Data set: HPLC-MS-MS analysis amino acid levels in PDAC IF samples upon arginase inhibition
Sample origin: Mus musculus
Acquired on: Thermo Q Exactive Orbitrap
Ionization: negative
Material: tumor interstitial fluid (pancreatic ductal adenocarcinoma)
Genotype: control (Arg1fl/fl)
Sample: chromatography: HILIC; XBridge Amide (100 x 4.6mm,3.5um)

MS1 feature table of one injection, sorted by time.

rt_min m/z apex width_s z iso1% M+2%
4.40 211.1341 4.3e5 7 1 13 -
4.40 297.1346 4.2e5 8 1 15 -
4.40 143.1078 3.9e5 10 - - -
4.40 253.1446 3.4e5 7 1 14 -
4.40 127.8974 3.1e5 38 - - -
4.40 163.0766 2.6e5 8 - - -
4.40 171.0123 2.3e5 8 - - -
4.40 149.0010 1.7e5 14 - - -
4.40 387.1667 1.7e5 7 - - -
4.40 333.2075 1.5e5 10 - - -
4.40 353.2339 1.3e5 8 1 25 -
4.40 462.2992 1.2e5 8 1 23 -
4.40 177.0923 1.2e5 7 - - -
4.40 458.3492 1.1e5 7 - - -
4.40 480.3100 1.0e5 8 - - -
4.40 201.1498 9.9e4 7 - - -
4.40 478.2942 8.2e4 7 - - -
4.40 221.0819 7.7e4 6 - - -
4.40 383.2443 7.6e4 7 - - -
4.40 163.0402 7.4e4 11 - - -
4.40 199.1341 7.3e4 14 - - -
4.40 252.1604 7.3e4 6 - - -
4.40 285.2071 7.1e4 8 - - -
4.40 251.1292 6.9e4 10 - - -
4.40 121.1024 6.8e4 7 - - -
4.40 183.1027 6.8e4 8 - - -
4.40 179.0117 6.6e4 16 - - -
4.40 283.1915 6.6e4 10 - - -
4.40 379.2492 6.2e4 7 - - -
4.40 156.9977 6.2e4 14 - - -
4.40 226.1449 6.0e4 6 - - -
4.40 484.3647 5.9e4 7 - - -
4.40 173.1183 5.4e4 7 - - -
4.40 476.2783 5.2e4 6 - - -
4.40 281.1760 5.2e4 7 - - -
4.40 257.1759 5.1e4 6 - - -
4.40 266.0785 4.7e4 9 - - -
4.40 498.2901 4.6e4 7 - - -
4.40 457.3325 4.2e4 6 - - -
4.40 233.1184 4.1e4 6 - - -
4.40 287.2231 4.0e4 7 - - -
4.40 309.1381 3.4e4 6 - - -
4.40 127.0150 3.4e4 56 - - -
4.40 410.2013 3.4e4 7 - - -
4.40 363.2544 3.4e4 8 - - -
4.40 250.1448 3.4e4 6 - - -
4.40 209.1548 3.2e4 6 - - -
4.40 227.1289 3.1e4 14 - - -
4.40 225.1499 2.8e4 13 - - -
4.40 243.0275 2.4e4 20 - - -
4.43 387.1945 4.3e5 8 1 24 31
4.43 357.1559 3.7e5 8 1 16 -
4.43 464.3151 2.3e5 8 1 23 -
4.43 465.1664 1.3e5 17 - - -
4.43 452.2789 1.0e5 7 - - -
4.43 270.7784 9.5e4 10 - - -
4.43 329.2337 7.6e4 7 - - -
4.43 141.0921 7.3e4 22 - - -
4.43 486.3804 6.5e4 8 - - -
4.43 361.1508 6.0e4 6 - - -
4.43 159.0665 5.9e4 14 - - -
4.43 369.2292 4.7e4 9 - - -
4.43 163.0614 4.5e4 26 - - -
4.43 309.0744 4.3e4 10 - - -
4.43 255.1601 2.8e4 7 - - -
4.43 180.0878 2.1e4 59 - - -
4.45 188.9517 1.0e5 25 - - -
4.45 268.7788 9.6e4 10 - - -
4.45 217.0117 4.0e4 14 - - -
4.48 190.9487 7.4e4 25 - - -
4.48 234.9759 6.9e4 56 - - -
4.48 203.9971 3.0e4 12 - - -
4.48 120.0204 2.6e4 21 - - -
4.50 82.9545 4.3e5 6 - - -
4.50 208.9347 3.1e5 18 - - -
4.50 148.9066 3.0e5 12 - - -
4.50 201.0256 2.9e5 19 1 10 14
4.50 173.0044 2.8e5 12 - - -
4.50 210.9317 1.4e5 16 - - -
4.50 192.9587 1.4e5 25 - - -
4.50 130.9573 1.2e5 16 - - -
4.50 226.9965 1.2e5 14 - - -
4.50 172.9580 1.2e5 20 - - -
4.50 314.9801 1.1e5 16 - - -
4.50 250.9816 1.1e5 13 - - -
4.50 175.0014 9.2e4 13 - - -
4.50 299.0065 8.1e4 16 - - -
4.50 267.0905 6.1e4 16 - - -
4.50 220.9959 5.1e4 22 - - -
4.50 132.9544 4.4e4 33 - - -
4.50 252.9786 4.4e4 9 - - -
4.50 228.9933 4.0e4 10 - - -
4.50 235.9739 3.9e4 59 - - -
4.50 196.9944 3.5e4 14 - - -
4.50 138.9877 3.4e4 50 - - -
4.50 209.9343 3.3e4 16 - - -
4.50 122.0725 2.7e4 35 - - -
4.50 124.9914 2.6e4 15 - - -
4.50 396.9840 2.6e4 13 - - -
4.50 121.0139 2.2e4 55 - - -
4.50 180.0417 2.2e4 56 - - -
4.53 141.0114 7.5e4 26 - - -
4.53 126.9001 7.3e4 6 - - -
4.53 241.0121 5.3e4 21 - - -
4.53 194.9557 4.9e4 17 - - -
4.53 156.9841 4.6e4 41 - - -
4.53 374.9929 3.2e4 10 - - -
4.53 232.9794 2.3e4 12 - - -
4.53 243.0095 2.2e4 19 - - -
4.53 320.9974 1.8e4 22 - - -
4.55 237.9945 2.9e4 16 - - -
4.55 115.9208 2.5e4 28 - - -
4.55 141.9970 2.0e4 21 - - -
4.55 128.0530 1.7e4 47 - - -
4.55 157.0440 1.7e4 52 - - -
4.57 306.9240 1.7e5 13 - - -
4.57 84.9515 1.5e5 21 - - -
4.57 138.0562 4.2e4 30 - - -
4.57 129.0506 3.3e4 19 - - -
4.57 119.0253 2.8e4 50 - - -
4.57 267.0275 2.6e4 15 - - -
4.57 168.9142 2.4e4 19 - - -
4.57 126.0310 2.4e4 47 - - -
4.57 232.9248 2.3e4 32 - - -
4.57 187.0016 2.2e4 35 - - -
4.57 328.9008 2.2e4 6 - - -
4.57 119.0388 2.0e4 53 - - -
4.57 150.0562 2.0e4 43 - - -
4.60 182.0460 3.7e5 30 1 9 -
4.60 259.8131 3.0e5 48 - - -
4.60 215.8377 2.1e5 25 - - -
4.60 231.9921 1.4e5 15 - - -
4.60 217.8359 9.6e4 25 - - -
4.60 287.0021 8.0e4 16 - - -
4.60 286.9120 4.5e4 21 - - -
4.60 141.0244 3.3e4 29 - - -
4.60 283.0405 2.6e4 24 - - -
4.60 336.9714 2.5e4 35 - - -
4.60 86.0251 1.8e4 47 - - -
4.60 124.9993 1.8e4 35 - - -
4.60 360.1300 1.6e4 12 - - -
4.60 200.0234 1.6e4 22 - - -
4.60 142.9987 1.6e4 16 - - -
4.62 261.8128 2.8e5 30 - - -
4.62 202.9878 4.0e4 23 - - -
4.62 148.0439 3.0e4 57 - - -
4.62 249.0074 2.6e4 44 - - -
4.62 211.8826 2.4e4 18 - - -
4.62 112.9993 2.2e4 52 - - -
4.62 291.7852 2.0e4 15 - - -
4.62 288.9090 1.7e4 7 - - -
4.65 114.0561 5.7e5 158 - - -
4.65 178.8806 1.3e5 9 - - -
4.65 242.0072 9.2e4 21 - - -
4.65 249.8079 8.1e4 12 - - -
4.65 167.9318 3.8e4 25 - - -
4.65 352.9453 2.0e4 43 - - -
4.67 247.8097 1.6e5 13 - - -
4.67 127.0013 1.2e5 71 - - -
4.67 281.0434 7.4e4 30 - - -
4.67 130.9442 6.7e4 31 - - -
4.67 180.8790 5.7e4 9 - - -
4.67 129.0519 3.5e4 22 - - -
4.67 214.0333 3.2e4 25 - - -
4.67 141.1926 2.3e4 10 - - -
4.67 278.0007 1.7e4 15 - - -
4.70 211.0587 7.0e4 26 - - -
4.70 227.0328 5.8e4 26 - - -
4.70 131.0600 2.7e4 31 - - -
4.70 104.0353 1.8e4 37 - - -
4.70 140.8414 1.5e4 19 - - -
4.72 60.0196 4.0e4 13 - - -
4.72 89.0019 3.5e4 75 - - -
4.72 187.0145 1.9e4 22 - - -
4.72 156.9377 1.9e4 52 - - -
4.72 112.0234 1.5e4 10 - - -
4.75 129.0608 3.7e4 24 - - -
4.75 129.0601 2.8e4 25 - - -
4.75 143.0544 1.7e4 50 - - -
4.77 224.8035 6.2e5 18 - - -
4.77 226.8013 4.0e5 18 - - -
4.77 316.7394 2.9e5 15 - - -
4.77 318.7376 1.4e5 15 - - -
4.77 202.0511 8.2e4 35 - - -
4.77 156.9978 7.1e4 71 - - -
4.77 89.0276 7.1e4 30 - - -
4.77 228.7986 7.1e4 19 - - -
4.77 259.7722 2.6e4 19 - - -
4.77 119.0394 2.5e4 56 - - -
4.77 209.0819 2.2e4 22 - - -
4.77 150.0020 1.6e4 37 - - -
4.77 75.0220 1.5e4 10 - - -
4.79 134.8948 6.5e5 7 - - -
4.79 98.0246 1.5e5 116 - - -
4.79 89.0480 2.9e4 12 - - -
4.79 315.7343 2.8e4 10 - - -
4.79 214.8329 2.7e4 31 - - -
4.79 141.0634 2.4e4 12 - - -
4.79 169.0176 1.9e4 27 - - -
4.79 162.8392 1.8e4 21 - - -
